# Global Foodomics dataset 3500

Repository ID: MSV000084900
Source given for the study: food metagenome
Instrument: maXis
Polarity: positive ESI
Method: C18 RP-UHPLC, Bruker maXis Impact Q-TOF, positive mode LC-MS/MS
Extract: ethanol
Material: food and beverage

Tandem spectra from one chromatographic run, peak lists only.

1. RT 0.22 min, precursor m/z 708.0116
strong (>30%): 365.1049
medium (5-30%): 185.0417 203.0531 245.0499 366.1075 381.0779 705.1882
weak (<5%): 191.0370 200.0433 246.0529 247.0471 272.0623 275.0600 281.0679 305.0724 362.1021 367.1018 425.1157 543.1317 544.1339 706.1878

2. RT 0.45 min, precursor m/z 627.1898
strong (>30%): 325.0905 624.0348
medium (5-30%): 139.0360 326.0934 542.0134 625.0361
weak (<5%): 163.0423 175.1088 179.0695 217.0489 245.0463 247.0613 283.0631 327.1014 478.0048 622.0231 623.0262

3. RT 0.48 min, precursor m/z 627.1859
strong (>30%): 624.0352
medium (5-30%): 139.0386 151.0356 163.0381 175.1044 325.0844 415.9738 433.1116 456.9877 542.0145 623.0284 625.0321
weak (<5%): 478.9951 622.0238

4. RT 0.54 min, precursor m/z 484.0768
strong (>30%): 335.0367
medium (5-30%): 123.0427 139.0379 165.0175 233.0444 249.0398 261.0371 267.0483 295.0410 297.0574 313.0547 317.0247 332.0280 336.0422
weak (<5%): 177.0179 177.0542 179.0334 191.0363 205.0155 221.0435 223.0227 235.0227 268.0595 277.0338 279.0475 289.0324 299.0524 318.0304 325.0488 327.0033 447.0937

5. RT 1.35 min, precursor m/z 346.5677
strong (>30%): 139.0390
medium (5-30%): 140.0454 181.9847 194.9979 195.0344 206.9977 213.0105 216.9987 225.0081 243.0160 257.0308 261.0253
weak (<5%): 111.0442 179.0027 197.0108

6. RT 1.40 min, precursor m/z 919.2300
strong (>30%): 139.0386 307.0808
medium (5-30%): 140.0424 151.0380 169.0492 181.0490 289.0701 308.0844
weak (<5%): 309.0858

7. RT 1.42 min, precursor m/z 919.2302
strong (>30%): 139.0386 307.0810
medium (5-30%): 140.0420 151.0383 169.0490 181.0493 289.0701 308.0845
weak (<5%): 163.0389 309.0868

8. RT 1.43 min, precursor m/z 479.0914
strong (>30%): 139.0385
medium (5-30%): 140.0419 151.0388 163.0378 225.0049 243.0159 261.0279 319.0110 345.0293 363.0399 375.0375 381.0488
weak (<5%): 169.0481 181.0487 201.0042 205.0532 206.9995 213.0032 239.0238 241.0076 255.0184 257.0322 263.0348 273.0309 289.0667 303.0182 317.0384 319.0491 321.0263 326.0514 327.0168 335.0562 337.0222 364.0404 382.0513 393.0458

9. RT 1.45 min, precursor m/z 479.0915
strong (>30%): 139.0383
medium (5-30%): 140.0415 225.0071 243.0181 261.0279 345.0259 363.0389 381.0497 393.0489
weak (<5%): 163.0375 176.9855 178.9991 181.0498 198.9919 205.0506 206.9965 213.0043 215.0230 217.0019 219.0011 239.0238 241.0045 255.0202 257.0300 273.0362 289.0764 317.0369 319.0161 320.0212 326.0527 335.0589 337.0216 349.0225 364.0434 365.0454 375.0357

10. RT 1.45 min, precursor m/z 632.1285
strong (>30%): 139.0388 307.0800 329.0633
medium (5-30%): 140.0414 163.0385 169.0477 181.0491 289.0721 326.0539 330.0681 335.0591 344.0659 345.0261 363.0393 381.0486 393.0499 531.0796
weak (<5%): 151.0394 182.0544 223.0599 225.0019 242.0311 243.0183 251.0342 260.0434 261.0319 263.0384 308.0855 309.0848 347.0701 375.0450 394.0485 513.0701

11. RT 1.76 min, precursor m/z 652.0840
strong (>30%): 313.0547 335.0364 485.0697
medium (5-30%): 139.0379 153.0155 165.0162 233.0428 249.0354 277.0362 295.0456 317.0281 332.0271 336.0376 407.0493 441.0194 463.0884 467.0621 486.0688

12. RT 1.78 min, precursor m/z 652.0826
strong (>30%): 313.0546 335.0364
medium (5-30%): 139.0404 153.0164 165.0170 233.0432 249.0394 267.0520 277.0348 295.0432 317.0299 332.0281 336.0379 407.0468 427.0655 445.0748 463.0867 467.0592 485.0714
